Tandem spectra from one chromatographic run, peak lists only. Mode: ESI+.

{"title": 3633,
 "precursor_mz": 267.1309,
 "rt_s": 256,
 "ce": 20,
 "MZ": [44.0121, 55.9579, 67.0537, 68.9033, 72.0419, 84.0808, 84.8755, 92.0492, 147.0659, 160.9105, 175.0504, 186.0995, 206.0663, 223.0348, 250.0891],
 "rel_int": [57, 40, 26, 9, 66, 100, 9, 40, 35, 9, 24, 44, 9, 28, 29]}

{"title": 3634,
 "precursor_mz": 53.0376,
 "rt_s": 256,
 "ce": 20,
 "MZ": [51.0170],
 "rel_int": [100]}

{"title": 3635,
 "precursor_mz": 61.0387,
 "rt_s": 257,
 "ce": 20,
 "MZ": [40.4970, 47.8358, 50.4513, 56.9347],
 "rel_int": [100, 100, 100, 100]}

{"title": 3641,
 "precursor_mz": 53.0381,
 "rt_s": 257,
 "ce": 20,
 "MZ": [52.4353],
 "rel_int": [100]}

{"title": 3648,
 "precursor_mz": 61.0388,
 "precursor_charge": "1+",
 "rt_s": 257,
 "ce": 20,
 "MZ": [61.0061],
 "rel_int": [100]}

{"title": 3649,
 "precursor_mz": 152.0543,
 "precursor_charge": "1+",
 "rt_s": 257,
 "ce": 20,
 "MZ": [79.0174, 92.0163, 92.0646, 108.1419, 117.9387],
 "rel_int": [100, 100, 100, 100, 100]}

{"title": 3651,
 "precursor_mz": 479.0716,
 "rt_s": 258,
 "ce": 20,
 "MZ": [92.1279, 103.0531, 121.0630, 130.0466, 136.0737, 138.0889, 139.1772, 146.0578, 157.0753, 160.9880, 171.0850, 175.0857, 175.1402, 180.0835, 182.0768, 187.0340, 190.7794, 203.0296, 203.0807, 216.0312, 218.0447, 221.0902, 245.1030, 254.1216, 261.7519, 262.0369, 262.2478, 263.1821, 265.7161, 265.9622, 268.2998, 273.2499, 290.0718, 291.8628, 306.3665, 315.9660],
 "rel_int": [6, 26, 79, 21, 26, 36, 6, 6, 17, 15, 34, 27, 6, 6, 13, 28, 6, 19, 23, 10, 100, 32, 6, 6, 11, 29, 13, 8, 6, 6, 6, 6, 6, 6, 6, 8]}

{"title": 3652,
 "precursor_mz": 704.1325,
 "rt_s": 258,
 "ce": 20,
 "MZ": [127.0666, 136.0726, 152.0582, 160.1458, 171.0867, 174.9325, 182.0789, 182.1225, 221.8017, 222.0753, 260.9163, 262.0392, 264.0281, 284.0153, 288.1449, 289.2907, 301.0418, 317.8560, 317.9900, 349.0340, 376.4364, 399.1807, 402.7462, 419.3795, 443.1205, 467.1588, 487.0588, 492.2100, 507.1057, 523.0616, 588.5709, 600.1351, 634.6152],
 "rel_int": [16, 82, 55, 16, 64, 39, 41, 16, 16, 32, 16, 84, 71, 38, 62, 16, 16, 16, 96, 100, 16, 95, 16, 16, 21, 16, 50, 16, 32, 57, 16, 16, 16]}

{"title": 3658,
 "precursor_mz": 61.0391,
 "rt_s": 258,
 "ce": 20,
 "MZ": [41.7772, 43.9838, 43.9916, 47.2528, 48.6020, 50.8451, 54.1980],
 "rel_int": [18, 100, 33, 18, 18, 18, 18]}

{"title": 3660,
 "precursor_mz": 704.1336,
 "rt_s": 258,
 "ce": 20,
 "MZ": [41.9501, 74.0651, 93.9304, 94.9798, 107.8936, 111.9122, 136.0708, 161.0980, 180.0835, 183.0820, 216.0302, 243.2120, 248.9517, 261.0463, 277.0880, 284.0164, 285.0665, 287.0784, 316.0009, 338.0334, 361.8427, 394.3310, 399.1175, 406.2043, 442.0842, 444.4525, 445.0802, 462.0796, 498.9979, 524.0820, 575.8900, 623.3575, 639.0575],
 "rel_int": [13, 13, 13, 13, 13, 13, 69, 13, 13, 73, 70, 13, 13, 51, 61, 42, 58, 72, 13, 58, 13, 13, 61, 13, 57, 45, 42, 48, 49, 54, 100, 13, 13]}

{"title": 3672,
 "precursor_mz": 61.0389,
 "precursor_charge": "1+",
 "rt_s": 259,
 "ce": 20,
 "MZ": [44.0496],
 "rel_int": [100]}

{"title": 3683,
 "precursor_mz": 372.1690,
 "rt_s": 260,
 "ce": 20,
 "MZ": [52.9830, 55.0567, 72.9371, 84.0554, 136.0742, 149.0821, 155.0532, 174.1079, 196.1425, 198.1411, 234.0426, 234.9957, 245.3098, 252.0615, 254.0063, 254.7935, 272.1339, 274.1394, 276.3243, 291.1326, 310.0964, 311.2912, 329.7596],
 "rel_int": [6, 44, 31, 24, 29, 6, 36, 21, 100, 31, 17, 27, 6, 21, 29, 6, 20, 12, 6, 21, 27, 27, 6]}

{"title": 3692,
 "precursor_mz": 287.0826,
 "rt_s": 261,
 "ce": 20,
 "MZ": [40.0402, 43.0287, 44.0490, 69.0309, 84.0435, 95.0581, 178.0543, 201.0411, 213.0881, 223.8617, 229.0268],
 "rel_int": [12, 91, 18, 97, 12, 100, 74, 12, 26, 12, 46]}

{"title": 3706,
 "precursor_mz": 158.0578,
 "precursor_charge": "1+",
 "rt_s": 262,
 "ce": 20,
 "MZ": [51.0221, 52.0254, 53.0373, 59.0193, 63.0215, 65.0361, 77.0381, 103.8987, 105.0442, 105.9692, 115.9298, 126.0799, 129.0500, 130.0640, 131.0676],
 "rel_int": [73, 42, 62, 6, 61, 35, 51, 6, 19, 6, 6, 6, 28, 100, 38]}

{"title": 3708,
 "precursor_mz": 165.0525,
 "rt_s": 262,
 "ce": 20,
 "MZ": [51.0223, 61.9429, 70.0652, 93.0563, 95.0472, 112.9137, 148.8960],
 "rel_int": [100, 9, 30, 46, 24, 8, 8]}

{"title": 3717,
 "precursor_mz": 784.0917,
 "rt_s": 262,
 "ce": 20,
 "MZ": [66.0284, 71.8767, 108.0798, 136.0737, 137.0784, 138.1703, 149.9546, 154.0939, 171.9763, 182.0794, 182.1333, 194.1416, 197.1689, 206.0798, 212.0245, 222.0943, 252.7929, 258.8892, 262.0364, 263.0429, 264.0460, 298.9456, 408.1325, 432.1700, 442.1001, 443.1072, 523.0589, 524.0721, 524.2017, 525.0546, 525.0869, 550.6403, 560.0823, 592.0852, 624.1707, 625.1804],
 "rel_int": [3, 3, 3, 25, 16, 3, 6, 3, 3, 100, 3, 3, 3, 3, 3, 18, 3, 3, 14, 9, 14, 3, 3, 10, 9, 32, 7, 10, 8, 9, 11, 9, 9, 8, 12, 8]}

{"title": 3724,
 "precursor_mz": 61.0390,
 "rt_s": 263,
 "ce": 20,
 "MZ": [43.8223, 43.9836],
 "rel_int": [20, 100]}

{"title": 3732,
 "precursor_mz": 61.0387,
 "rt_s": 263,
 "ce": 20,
 "MZ": [42.0327, 42.0459, 43.3936, 46.8991],
 "rel_int": [100, 56, 56, 56]}

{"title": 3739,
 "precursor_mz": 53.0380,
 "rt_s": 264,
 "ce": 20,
 "MZ": [46.0569],
 "rel_int": [100]}

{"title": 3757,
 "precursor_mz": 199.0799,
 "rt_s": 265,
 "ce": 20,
 "MZ": [41.0377, 42.0336, 43.0167, 43.0453, 51.0228, 51.8542, 54.0709, 55.0294, 57.0451, 60.0807, 68.0462, 72.0424, 83.0587, 84.0453, 85.0640, 91.0510, 111.0519, 113.1896, 154.0571, 155.0531, 156.0607, 171.0828],
 "rel_int": [12, 42, 36, 16, 33, 3, 9, 14, 11, 16, 22, 15, 5, 13, 15, 13, 6, 7, 8, 19, 100, 8]}

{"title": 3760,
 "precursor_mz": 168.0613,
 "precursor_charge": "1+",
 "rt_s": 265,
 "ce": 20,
 "MZ": [45.0662, 55.0169, 67.9865, 95.9657, 121.1124, 155.9098],
 "rel_int": [96, 100, 18, 18, 18, 18]}

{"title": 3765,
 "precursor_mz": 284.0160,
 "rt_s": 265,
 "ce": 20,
 "MZ": [44.0497, 45.0326, 46.0291, 53.0380, 57.0707, 70.0646, 72.0796, 73.0274, 84.0789, 110.0360, 135.0296, 148.0748, 152.0553, 152.0952, 153.0381, 158.0499, 187.0347, 198.0856, 204.0606, 204.0766, 215.1373, 237.1367, 239.9449, 265.1317, 266.1360],
 "rel_int": [18, 100, 22, 35, 30, 44, 20, 29, 50, 38, 44, 18, 90, 20, 18, 39, 49, 22, 17, 27, 17, 24, 9, 17, 14]}

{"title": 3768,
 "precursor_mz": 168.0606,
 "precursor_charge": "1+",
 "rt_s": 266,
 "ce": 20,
 "MZ": [41.0381, 42.0326, 60.0404, 86.9617],
 "rel_int": [100, 100, 16, 16]}

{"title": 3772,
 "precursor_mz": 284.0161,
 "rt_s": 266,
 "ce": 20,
 "MZ": [41.5811, 43.0538, 44.0489, 45.0332, 57.0690, 70.0641, 110.0695, 116.0686, 125.0236, 134.0614, 135.0291, 144.0781, 152.0563, 155.7763, 167.0729, 175.6357, 184.1767, 186.8963, 187.0379, 204.0620, 214.1073, 223.1430],
 "rel_int": [30, 50, 64, 100, 35, 45, 41, 49, 30, 29, 30, 49, 39, 14, 36, 11, 33, 13, 33, 92, 41, 30]}

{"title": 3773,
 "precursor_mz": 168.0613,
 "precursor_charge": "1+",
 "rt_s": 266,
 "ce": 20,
 "MZ": [51.0221, 55.0226, 57.0486, 84.0420, 134.9634, 135.0146, 138.0983, 149.1031],
 "rel_int": [82, 84, 18, 24, 18, 18, 100, 94]}

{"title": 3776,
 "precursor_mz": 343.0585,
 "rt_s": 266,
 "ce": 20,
 "MZ": [55.0527, 56.0489, 57.0688, 59.0473, 84.0795, 109.0624, 110.0563, 110.0693, 120.0422, 123.0645, 128.4768, 131.0856, 134.0595, 138.0522, 148.0748, 151.1006, 153.0552, 156.0742, 166.0841, 166.1019, 167.0316, 167.0859, 167.2338, 168.0865, 168.1010, 171.0889, 184.0142, 196.1071, 199.0182, 215.8594, 236.1261, 251.3402, 283.2618, 284.0144, 306.1726, 343.0601],
 "rel_int": [10, 13, 18, 9, 11, 13, 15, 24, 15, 7, 17, 16, 18, 17, 14, 10, 10, 11, 100, 16, 23, 11, 6, 19, 46, 14, 24, 7, 12, 13, 15, 15, 15, 13, 7, 19]}

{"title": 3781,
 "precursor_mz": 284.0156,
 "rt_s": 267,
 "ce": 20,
 "MZ": [43.0175, 45.0328, 55.0528, 57.0332, 59.0494, 70.0652, 72.0793, 74.8979, 79.0522, 79.6900, 93.0414, 101.0775, 110.0678, 130.1194, 134.0562, 135.0292, 152.0547, 152.0789, 156.0749, 205.0623, 224.1300, 255.1375, 265.1277],
 "rel_int": [7, 39, 41, 36, 26, 15, 22, 5, 26, 6, 15, 23, 17, 28, 13, 29, 100, 15, 26, 5, 10, 17, 15]}

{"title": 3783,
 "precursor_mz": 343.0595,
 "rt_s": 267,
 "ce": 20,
 "MZ": [43.0166, 44.0491, 45.0332, 56.0473, 67.0513, 70.0666, 71.0726, 76.0191, 106.0634, 109.0520, 110.0549, 132.0123, 148.0376, 150.1295, 162.0986, 166.0832, 167.0285, 167.0873, 168.1011, 169.0311, 178.0490, 179.0803, 180.0451, 184.0131, 187.0334, 204.0605, 210.0908, 211.1430, 212.1459, 215.0837, 221.1236, 229.1125, 247.1426, 255.1145, 256.1176, 343.0546],
 "rel_int": [26, 22, 28, 39, 30, 31, 28, 29, 28, 69, 31, 22, 24, 22, 26, 100, 71, 42, 36, 22, 21, 29, 24, 27, 43, 21, 22, 43, 31, 23, 21, 23, 22, 24, 25, 24]}

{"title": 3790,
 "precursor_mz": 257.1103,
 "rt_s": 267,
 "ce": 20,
 "MZ": [40.9605, 43.0532, 44.0127, 44.0492, 45.0331, 46.0388, 54.0335, 55.0167, 56.0485, 57.7374, 58.9938, 59.0559, 67.0409, 70.0272, 114.0637, 121.0259, 125.0721, 130.0513, 144.0622, 150.0275, 169.0560, 170.9713, 183.0545, 227.0995, 240.0799, 240.1626, 257.1120],
 "rel_int": [18, 46, 24, 29, 62, 28, 46, 49, 25, 7, 32, 11, 20, 25, 11, 27, 15, 18, 12, 20, 38, 18, 25, 16, 14, 9, 100]}

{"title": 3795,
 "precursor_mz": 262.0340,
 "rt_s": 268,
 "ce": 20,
 "MZ": [41.0379, 42.0335, 43.0169, 43.0415, 45.0566, 53.0373, 57.0353, 60.0808, 65.0366, 73.0633, 84.0793, 85.0273, 91.0527, 92.0553, 100.0457, 107.0476, 117.0550, 118.0636, 119.0471, 123.0424, 134.0572, 136.0742, 137.0767, 145.1004, 147.0448, 148.0470, 165.0534, 166.0535, 179.0920, 182.0850, 199.0018, 202.0772, 202.9982, 216.0299, 217.0328, 262.0341],
 "rel_int": [2, 3, 3, 2, 2, 2, 2, 4, 3, 2, 3, 4, 11, 2, 2, 4, 4, 2, 20, 9, 2, 100, 10, 2, 2, 2, 10, 2, 2, 2, 2, 2, 5, 55, 5, 2]}

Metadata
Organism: Homo sapiens
Acquired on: Bruker TIMS tof MS
Preparation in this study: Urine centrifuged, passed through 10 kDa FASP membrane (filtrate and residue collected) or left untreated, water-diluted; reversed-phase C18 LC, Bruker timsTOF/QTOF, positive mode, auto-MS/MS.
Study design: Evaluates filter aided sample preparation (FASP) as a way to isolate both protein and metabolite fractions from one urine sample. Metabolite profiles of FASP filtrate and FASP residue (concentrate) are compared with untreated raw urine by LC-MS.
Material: urine
Extract: FASP filtrate
Run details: factor: Metabolite peak Area; chromatography: Reversed phase; Bruker Intensity Solo 1.8 C18-2 (2.1 × 100 mm 1.8 μm 90 Å)
Dataset: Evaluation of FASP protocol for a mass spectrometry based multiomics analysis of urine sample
